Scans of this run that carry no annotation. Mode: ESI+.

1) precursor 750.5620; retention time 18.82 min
184.097 4
245.152 6
358.293 5
505.536 7
506.501 8
618.526 9
619.624 15
636.608 36
637.621 100
676.765 4
690.773 5
708.686 4
715.668 13
722.765 5
731.843 11
732.726 43
733.728 25

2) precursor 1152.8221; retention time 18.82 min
105.142 4
115.129 4
121.964 4
139.907 4
187.143 4
273.831 3
282.344 4
328.218 5
331.671 3
333.773 3
498.304 4
547.446 14
561.452 4
632.539 12
639.380 4
646.550 5
657.395 6
660.528 5
734.020 4
778.032 4
903.012 4
963.138 4
1152.813 100

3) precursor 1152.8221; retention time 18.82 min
606.484 4
639.481 7
643.425 22
657.433 54
661.430 44
675.458 100
676.095 4
969.786 3
987.831 6
1134.262 4
1134.916 34

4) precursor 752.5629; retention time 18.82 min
104.107 18
166.062 2
169.025 1
184.073 45
466.328 3
514.327 2
752.566 100

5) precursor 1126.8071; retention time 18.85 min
592.395 6
625.483 5
643.368 50
657.501 18
661.380 100
675.393 35
961.715 5
1108.911 25

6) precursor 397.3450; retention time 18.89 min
95.108 4
121.086 4
135.023 6
149.144 7
161.055 6
163.105 26
175.082 9
177.095 14
189.201 3
191.119 9
203.158 5
205.197 5
217.028 3
257.232 4
261.188 100
271.235 5
275.216 4
287.253 4
301.265 4
313.221 4
315.245 6
339.375 10
379.345 30

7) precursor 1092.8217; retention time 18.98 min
108.929 49
128.063 39
162.202 39
166.920 40
192.809 44
280.851 44
384.460 49
418.185 65
425.888 44
438.424 51
448.696 60
469.920 40
535.441 77
602.542 55
620.532 100
648.526 80
738.554 51
937.812 51
1023.190 49
1077.227 53

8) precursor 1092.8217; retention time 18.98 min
558.373 6
591.401 4
609.396 43
623.468 3
627.384 100
641.367 10
645.520 4
943.902 4
961.823 4
1074.832 22

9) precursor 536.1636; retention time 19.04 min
147.065 23
149.045 29
221.084 12
223.063 9
281.050 100
299.061 39
326.965 15
341.017 16
344.976 9
359.028 6
415.036 42

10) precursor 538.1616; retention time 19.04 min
147.065 35
148.064 4
149.045 42
149.062 10
150.043 5
151.041 12
221.084 15
222.084 5
223.066 10
225.059 6
281.050 84
282.051 40
283.048 100
299.061 32
300.062 16
301.058 38
326.965 8
327.966 5
328.962 19
341.017 9
342.018 6
343.015 19
344.976 4
346.973 11
361.026 7
415.035 9
416.036 11
417.034 70

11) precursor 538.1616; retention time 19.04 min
281.050 9
282.052 5
283.027 12
504.161 4
505.148 43
520.279 15
521.142 100

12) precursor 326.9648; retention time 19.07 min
121.007 11
147.193 8
151.182 9
165.103 5
173.118 8
177.123 24
181.140 15
191.202 15
215.090 5
217.051 12
219.172 4
229.266 14
251.070 27
257.304 16
263.129 5
265.281 14
267.320 27
271.074 26
280.833 30
282.230 23
285.110 10
307.297 18
309.273 100

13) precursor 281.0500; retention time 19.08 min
97.049 3
109.148 7
121.076 5
133.173 7
165.163 4
171.081 10
184.132 5
191.212 7
206.992 4
211.121 9
224.093 4
225.238 5
245.225 38
248.836 5
263.132 100
265.028 23
267.007 16

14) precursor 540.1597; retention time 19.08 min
147.065 25
149.045 34
149.062 20
150.043 7
151.041 27
221.084 8
223.080 12
225.060 8
281.050 29
282.051 28
283.048 100
284.048 35
285.045 45
299.061 11
300.061 10
301.058 36
302.058 13
303.056 18
328.962 11
329.962 7
330.960 12
343.015 12
344.014 6
345.013 13
346.972 8
417.034 18
418.034 20
419.032 59

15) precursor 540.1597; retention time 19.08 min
283.031 10
284.046 4
285.029 5
506.214 3
507.139 37
523.102 100

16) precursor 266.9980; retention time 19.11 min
151.002 7
167.121 25
170.998 6
207.219 41
209.137 28
211.135 35
225.096 15
230.902 5
238.009 21
239.100 10
241.001 12
249.143 100

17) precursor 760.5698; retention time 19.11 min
184.073 100
185.076 24
186.077 10
498.377 7

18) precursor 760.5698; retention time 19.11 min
184.024 100
185.005 27
185.994 10
478.290 4
480.397 18
498.379 38
499.450 6
500.504 3
742.782 11

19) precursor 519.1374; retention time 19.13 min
221.044 4
264.203 3
280.950 54
298.960 8
501.446 5
503.038 100

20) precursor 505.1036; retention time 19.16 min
147.065 77
148.065 6
149.044 100
149.062 24
150.043 9
151.041 27
221.083 29
222.083 8
223.080 11
281.050 87
282.051 31
283.047 89
299.060 34
300.060 20
300.797 7
301.058 41
326.964 12
327.966 17
328.962 54
341.016 9
342.012 7
343.015 23
344.975 8
345.976 8
346.974 29
415.027 16
416.034 12
417.034 73

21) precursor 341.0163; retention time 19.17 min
139.090 3
153.173 10
199.193 4
215.087 3
219.186 9
271.270 9
280.127 6
282.277 3
285.178 14
299.069 5
322.266 11
323.299 34
324.941 100
326.037 93
327.056 6

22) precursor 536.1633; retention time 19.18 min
147.065 23
149.045 28
221.084 12
223.063 8
281.050 100
299.061 38
326.965 14
341.017 15
344.976 8
359.028 6
415.036 40

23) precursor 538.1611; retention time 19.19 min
147.065 35
148.064 3
149.045 43
149.062 11
150.044 6
151.041 13
221.084 15
223.066 10
225.059 5
281.050 85
282.051 37
283.048 100
299.061 31
300.062 12
301.058 36
326.965 7
327.964 5
328.962 17
341.017 8
342.018 6
343.015 20
344.975 4
346.973 12
361.026 8
415.035 8
416.036 11
417.034 72
505.106 5

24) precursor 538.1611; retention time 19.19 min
281.021 8
282.048 4
283.044 11
504.304 3
505.154 41
520.047 4
521.140 100

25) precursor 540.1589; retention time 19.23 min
147.065 26
149.044 31
149.062 19
150.043 7
151.041 24
221.084 6
223.079 10
225.060 6
281.051 26
282.050 26
283.047 100
284.048 35
285.045 39
299.061 9
300.061 10
301.058 36
302.059 12
303.056 16
328.961 11
329.962 7
330.960 12
343.014 15
345.012 12
346.972 7
348.971 7
417.032 21
418.033 17
419.031 58

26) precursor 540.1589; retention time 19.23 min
281.970 3
283.002 10
284.055 4
285.068 5
506.304 4
507.128 35
521.857 4
523.116 100

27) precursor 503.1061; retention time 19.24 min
147.065 55
149.044 69
167.055 4
221.084 27
239.094 4
281.050 100
299.061 38
326.965 41
341.017 26
344.975 23
359.028 10
415.036 44

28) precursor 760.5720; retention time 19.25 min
184.073 100
185.076 25
186.077 9
496.362 3
500.393 3

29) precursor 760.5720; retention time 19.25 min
183.990 100
185.003 25
186.030 10
393.382 6
411.420 3
478.353 5
480.457 4
482.477 6
496.370 12
498.406 6
500.400 16
518.444 5
536.393 17
635.594 11
742.662 8

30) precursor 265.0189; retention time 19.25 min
248.987 1
265.019 100

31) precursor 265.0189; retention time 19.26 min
95.096 19
113.034 4
145.113 9
175.144 20
195.077 4
205.196 6
209.110 30
221.033 20
247.212 100
249.898 4

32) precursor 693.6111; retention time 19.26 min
116.070 5
184.073 12
185.077 2
237.221 1
352.284 29
353.287 3
366.299 2
370.295 2
380.315 1
411.357 7
693.613 100

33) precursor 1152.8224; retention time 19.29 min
592.304 4
625.504 6
643.393 52
657.475 10
661.387 100
662.005 4
675.356 17
969.796 5
987.864 3
1134.834 27

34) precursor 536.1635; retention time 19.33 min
147.065 23
149.045 28
221.084 12
223.063 8
263.256 3
281.050 100
299.061 37
326.965 14
341.017 15
344.976 9
359.027 5
415.036 40

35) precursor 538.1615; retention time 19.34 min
147.065 35
148.064 4
149.044 47
149.062 11
150.043 5
151.041 14
221.084 15
223.065 12
225.058 6
281.050 90
282.051 42
283.047 100
299.061 33
300.062 13
301.058 38
326.964 9
327.964 6
328.962 19
341.017 8
342.016 7
343.014 21
344.976 5
346.972 12
361.024 7
415.034 9
416.035 10
417.034 69
505.104 6

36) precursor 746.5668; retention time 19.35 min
184.019 100
577.619 7
621.644 6
727.660 5
728.696 15

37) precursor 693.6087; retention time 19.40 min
116.070 8
184.073 10
185.077 2
186.077 1
237.221 1
265.252 1
350.269 9
351.272 3
352.284 17
353.288 6
366.300 9
367.303 3
368.279 1
370.295 1
380.316 9
381.319 3
409.342 2
410.345 1
411.358 4
412.361 2
425.373 2
426.377 1
439.389 2
440.393 1
693.614 100

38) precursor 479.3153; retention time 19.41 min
365.408 3
395.331 3
423.396 4
443.457 14
444.498 4
447.422 35
451.494 4
460.437 11
461.458 100
462.440 18
465.339 5

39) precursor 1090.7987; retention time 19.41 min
1090.256 55
1090.952 100

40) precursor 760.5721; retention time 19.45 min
184.073 100
185.077 22
186.077 9
498.378 4

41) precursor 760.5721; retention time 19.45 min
184.019 100
185.002 23
186.103 9
393.416 5
478.407 3
480.426 10
482.352 5
496.335 10
498.402 17
500.458 8
518.362 4
536.389 16
635.602 10
741.627 4
742.713 26

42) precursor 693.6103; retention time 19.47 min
116.070 4
184.073 25
185.077 3
350.268 18
351.271 1
352.284 4
366.299 4
368.279 1
380.315 4
409.342 4
411.356 1
425.372 1
439.388 1
693.612 100

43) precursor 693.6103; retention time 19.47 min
184.013 51
185.005 5
350.275 100
351.252 8
352.292 24
366.305 31
368.282 6
380.305 28
409.357 24
410.385 3
411.403 5
425.469 7
439.397 6
538.571 9
552.622 4
634.546 8
674.801 7
675.680 10

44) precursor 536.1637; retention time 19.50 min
147.065 23
149.044 29
221.084 13
223.063 9
262.252 3
263.256 4
281.050 100
299.061 36
326.965 14
341.017 15
344.975 8
359.028 5
415.036 40

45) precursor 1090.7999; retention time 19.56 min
1090.254 20
1090.911 100

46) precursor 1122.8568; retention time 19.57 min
558.455 8
559.490 6
637.749 3
651.782 4
669.690 20
687.780 54
701.771 9
719.613 100
733.777 6
751.053 14
751.749 74
765.723 4
783.199 12
783.835 50
1063.071 3
1087.152 4
1095.125 4
1104.898 41

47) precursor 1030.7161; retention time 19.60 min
336.113 23
354.206 5
468.167 100
468.948 3
486.194 31
738.597 14
770.502 8
880.675 3
892.627 14
894.605 10
898.795 24
1012.800 30

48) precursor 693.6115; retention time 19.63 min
116.070 4
152.056 1
184.073 14
185.076 2
235.205 1
350.268 18
352.283 2
366.299 2
368.278 1
380.315 4
409.341 4
425.373 1
439.388 1
538.488 1
693.612 100

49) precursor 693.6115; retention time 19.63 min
184.009 18
350.265 100
351.240 15
352.286 14
366.261 18
368.287 8
380.295 29
381.351 5
399.335 4
409.322 22
410.366 4
411.444 3
439.400 8
522.555 4
537.567 3
538.521 22
552.633 8
634.567 7
635.548 3
657.596 3
674.680 9
675.697 29
676.653 5

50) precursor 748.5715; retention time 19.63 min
183.990 100
184.988 25
185.994 10
468.338 4
480.369 3
486.337 13
498.443 8
568.461 3
586.617 4
593.573 10
688.781 3
706.694 25
712.496 4
729.964 7
730.669 32

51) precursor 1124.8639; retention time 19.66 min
653.657 9
671.842 8
684.569 7
688.806 13
689.835 30
697.545 7
719.771 16
720.744 46
721.657 52
733.569 6
735.269 7
751.743 20
752.645 18
753.749 54
767.533 9
783.820 14
784.786 32
785.963 10
846.560 7
867.828 7
1049.881 7
1065.372 8
1080.839 9
1088.952 100
1089.967 8
1092.833 18
1106.920 83
1107.578 10

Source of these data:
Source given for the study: soil microbial community
Acquired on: LTQ Orbitrap Velos Pro
Study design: Arid grassland soil was dried at 45 C for 7 days to simulate summer drought, then wet to 19% water content. The soil lipidome was profiled over the first 180 min after wet-up, compared with the dry soil at 0 min.
Time: 0 min after wet-up
Material: arid grassland soil
Treatment: dry soil, no rewetting
Method: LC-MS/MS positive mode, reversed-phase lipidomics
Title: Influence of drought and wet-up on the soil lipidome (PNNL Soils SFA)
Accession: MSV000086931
